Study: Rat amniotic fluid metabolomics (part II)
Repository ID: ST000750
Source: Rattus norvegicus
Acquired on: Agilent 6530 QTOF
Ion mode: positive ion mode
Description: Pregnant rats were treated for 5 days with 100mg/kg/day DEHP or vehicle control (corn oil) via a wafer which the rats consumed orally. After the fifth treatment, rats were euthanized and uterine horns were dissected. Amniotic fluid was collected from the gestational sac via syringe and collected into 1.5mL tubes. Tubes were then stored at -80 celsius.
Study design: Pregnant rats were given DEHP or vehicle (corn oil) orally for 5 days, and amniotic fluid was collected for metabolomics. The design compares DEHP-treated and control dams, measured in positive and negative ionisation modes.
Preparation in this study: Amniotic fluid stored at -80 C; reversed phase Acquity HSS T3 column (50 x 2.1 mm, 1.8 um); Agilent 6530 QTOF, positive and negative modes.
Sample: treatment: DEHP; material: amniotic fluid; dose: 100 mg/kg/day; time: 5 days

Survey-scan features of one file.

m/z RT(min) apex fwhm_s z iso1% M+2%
178.122 1.86 3.1e3 43 - - -
186.058 1.86 2.8e3 9 - - -
157.084 1.86 2.6e3 6 - - -
182.079 1.90 7.4e3 12 - - -
151.040 1.90 1.8e3 5 - - -
128.983 1.91 1.7e3 12 - - -
203.052 1.91 2.9e3 26 - - -
150.058 1.92 1.7e3 27 - - -
110.009 1.94 4.2e3 45 - - -
155.081 1.94 3.8e3 7 - - -
375.116 1.94 2.8e3 5 - - -
144.988 1.95 2.2e3 46 - - -
262.164 1.96 2.0e3 16 - - -
212.091 1.97 5.2e3 8 - - -
130.006 1.97 1.8e3 7 - - -
145.042 2.02 1.9e3 22 - - -
126.980 2.05 4.1e3 11 - - -
143.959 2.05 2.0e3 45 - - -
274.155 2.06 3.3e3 15 - - -
275.152 2.06 2.5e3 13 - - -
174.990 2.07 1.7e3 15 - - -
147.058 2.10 3.1e3 5 - - -
212.003 2.11 1.9e3 14 - - -
143.036 2.12 1.8e3 35 - - -
196.028 2.13 4.3e3 15 - - -
368.151 2.13 3.3e3 5 - - -
152.066 2.13 1.9e3 19 - - -
187.040 2.16 3.3e3 10 - - -
136.071 2.16 3.1e3 8 - - -
231.073 2.16 3.0e3 5 - - -
94.065 2.16 2.7e3 9 - - -
163.086 2.16 1.9e3 8 - - -
201.008 2.16 1.7e3 17 - - -
161.019 2.18 3.0e3 15 - - -
151.035 2.18 1.7e3 5 - - -
142.964 2.20 3.3e3 5 - - -
237.054 2.20 1.7e3 9 - - -
143.994 2.20 1.6e3 12 - - -
158.003 2.21 4.7e3 45 - - -
241.154 2.23 3.6e3 6 - - -
